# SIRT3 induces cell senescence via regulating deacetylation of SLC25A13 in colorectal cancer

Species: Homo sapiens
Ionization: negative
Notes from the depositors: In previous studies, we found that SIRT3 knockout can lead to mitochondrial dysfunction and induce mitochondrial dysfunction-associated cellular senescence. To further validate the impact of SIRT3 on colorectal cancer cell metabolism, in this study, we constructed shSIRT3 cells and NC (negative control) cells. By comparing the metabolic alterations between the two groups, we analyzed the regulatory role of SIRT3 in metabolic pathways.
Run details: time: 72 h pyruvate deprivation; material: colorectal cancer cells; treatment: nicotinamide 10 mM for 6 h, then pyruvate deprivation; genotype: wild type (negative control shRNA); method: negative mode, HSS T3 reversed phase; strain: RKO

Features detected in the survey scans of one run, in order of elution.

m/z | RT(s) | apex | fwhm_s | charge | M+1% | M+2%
338.2322 | 753 | 2.1e6 | 5 | 1 | 19 | -
340.2476 | 753 | 2.0e6 | 5 | 1 | 16 | -
716.5205 | 753 | 1.9e6 | 8 | 1 | 38 | 12
114.9321 | 753 | 1.9e6 | 32 | - | - | -
646.4242 | 753 | 1.8e6 | 6 | 1 | 53 | 18
370.2763 | 753 | 1.7e6 | 7 | 1 | 24 | -
766.5359 | 753 | 1.7e6 | 10 | 1 | 43 | 22
311.2213 | 753 | 1.6e6 | 5 | - | - | -
297.2421 | 753 | 1.5e6 | 6 | 1 | 25 | -
295.2265 | 753 | 1.2e6 | 7 | - | - | -
764.5202 | 753 | 1.2e6 | 8 | 1 | 55 | -
312.2530 | 753 | 1.1e6 | 6 | 1 | 27 | -
688.4890 | 753 | 9.6e5 | 8 | 1 | 41 | -
744.5507 | 753 | 9.2e5 | 8 | - | - | -
398.2531 | 753 | 9.1e5 | 6 | 1 | 27 | -
327.2161 | 753 | 8.5e5 | 5 | - | - | -
326.2322 | 753 | 8.4e5 | 7 | 1 | 26 | -
231.9301 | 753 | 7.9e5 | 7 | - | - | -
379.1776 | 753 | 7.7e5 | 7 | - | - | -
366.2632 | 753 | 7.4e5 | 6 | 1 | 29 | 30
293.1780 | 753 | 6.7e5 | 13 | - | - | -
738.5051 | 753 | 6.7e5 | 7 | 1 | 59 | -
336.2528 | 753 | 6.5e5 | 4 | - | - | -
748.5198 | 753 | 6.4e5 | 6 | - | - | -
199.0959 | 753 | 6.2e5 | 6 | - | - | -
324.2529 | 753 | 5.9e5 | 5 | - | - | -
400.1461 | 753 | 5.8e5 | 6 | - | - | -
865.4990 | 753 | 5.7e5 | 8 | 1 | 56 | -
329.2318 | 753 | 5.7e5 | 5 | - | - | -
306.2424 | 753 | 5.3e5 | 5 | - | - | -
382.2584 | 753 | 4.9e5 | 5 | - | - | -
397.1667 | 753 | 4.9e5 | 9 | - | - | -
377.2711 | 753 | 4.8e5 | 8 | - | - | -
724.5251 | 753 | 4.7e5 | 8 | 1 | 50 | -
315.2523 | 753 | 4.4e5 | 6 | - | - | -
331.2475 | 753 | 4.3e5 | 4 | - | - | -
369.2503 | 753 | 4.1e5 | 5 | - | - | -
528.2708 | 753 | 4.1e5 | 9 | - | - | -
353.2141 | 753 | 3.8e5 | 16 | - | - | -
309.2421 | 753 | 3.8e5 | 5 | - | - | -
468.1802 | 753 | 3.8e5 | 5 | - | - | -
201.1116 | 753 | 3.8e5 | 9 | - | - | -
338.2685 | 753 | 3.6e5 | 6 | - | - | -
144.9275 | 753 | 3.4e5 | 7 | - | - | -
186.1118 | 753 | 3.1e5 | 7 | - | - | -
736.4892 | 753 | 3.1e5 | 8 | - | - | -
322.2370 | 753 | 3.1e5 | 5 | - | - | -
337.2480 | 753 | 3.0e5 | 4 | - | - | -
698.5095 | 753 | 2.9e5 | 8 | - | - | -
341.2320 | 753 | 2.8e5 | 4 | - | - | -
603.4028 | 753 | 2.8e5 | 5 | - | - | -
144.9269 | 753 | 2.7e5 | 14 | - | - | -
466.3518 | 753 | 2.6e5 | 5 | - | - | -
582.2811 | 753 | 2.5e5 | 10 | - | - | -
201.0756 | 753 | 2.5e5 | 8 | - | - | -
732.5151 | 753 | 2.5e5 | 12 | - | - | -
341.1947 | 753 | 2.4e5 | 10 | - | - | -
554.2860 | 753 | 2.1e5 | 9 | - | - | -
325.2368 | 753 | 1.9e5 | 4 | - | - | -
144.8650 | 753 | 1.9e5 | 7 | - | - | -
168.0396 | 753 | 1.8e5 | 8 | - | - | -
216.0873 | 753 | 1.7e5 | 8 | - | - | -
327.2526 | 754 | 1.2e6 | 8 | 1 | 21 | -
277.1431 | 754 | 1.1e6 | 9 | 1 | 22 | -
726.5413 | 754 | 9.2e5 | 8 | 1 | 48 | -
594.3386 | 754 | 9.1e5 | 6 | 1 | 35 | -
746.5102 | 754 | 9.1e5 | 8 | 1 | 48 | -
750.5421 | 754 | 6.9e5 | 7 | 1 | 53 | -
773.5313 | 754 | 6.4e5 | 8 | - | - | -
310.2375 | 754 | 5.9e5 | 4 | - | - | -
374.2451 | 754 | 4.4e5 | 5 | - | - | -
489.2752 | 754 | 4.1e5 | 15 | - | - | -
437.2654 | 754 | 3.6e5 | 7 | - | - | -
692.6166 | 754 | 3.3e5 | 5 | - | - | -
134.9199 | 754 | 2.8e5 | 9 | - | - | -
346.2848 | 754 | 2.7e5 | 9 | - | - | -
712.4888 | 754 | 2.5e5 | 9 | - | - | -
162.9011 | 754 | 2.5e5 | 10 | - | - | -
257.2109 | 754 | 2.4e5 | 5 | - | - | -
730.5356 | 754 | 2.3e5 | 13 | - | - | -
355.2840 | 754 | 2.2e5 | 4 | - | - | -
347.2575 | 754 | 2.2e5 | 6 | - | - | -
672.4943 | 754 | 2.1e5 | 8 | - | - | -
463.2814 | 754 | 2.0e5 | 5 | - | - | -
301.0704 | 754 | 2.0e5 | 15 | - | - | -
426.1697 | 754 | 2.0e5 | 7 | - | - | -
762.5027 | 754 | 1.7e5 | 11 | - | - | -
388.1538 | 755 | 1.7e6 | 4 | 1 | 24 | -
319.2264 | 755 | 7.3e5 | 4 | - | - | -
333.2186 | 755 | 5.5e5 | 4 | - | - | -
115.9589 | 755 | 4.6e5 | 11 | - | - | -
558.2812 | 755 | 3.3e5 | 8 | - | - | -
101.0589 | 755 | 2.0e5 | 9 | - | - | -
381.2453 | 755 | 1.9e5 | 10 | - | - | -
103.0017 | 755 | 1.8e5 | 12 | - | - | -
97.0024 | 755 | 1.6e5 | 12 | - | - | -
323.1698 | 756 | 7.7e5 | 4 | - | - | -
251.1275 | 756 | 4.3e5 | 4 | - | - | -
85.0024 | 757 | 1.5e6 | 54 | - | - | -
531.1638 | 757 | 6.4e5 | 4 | - | - | -
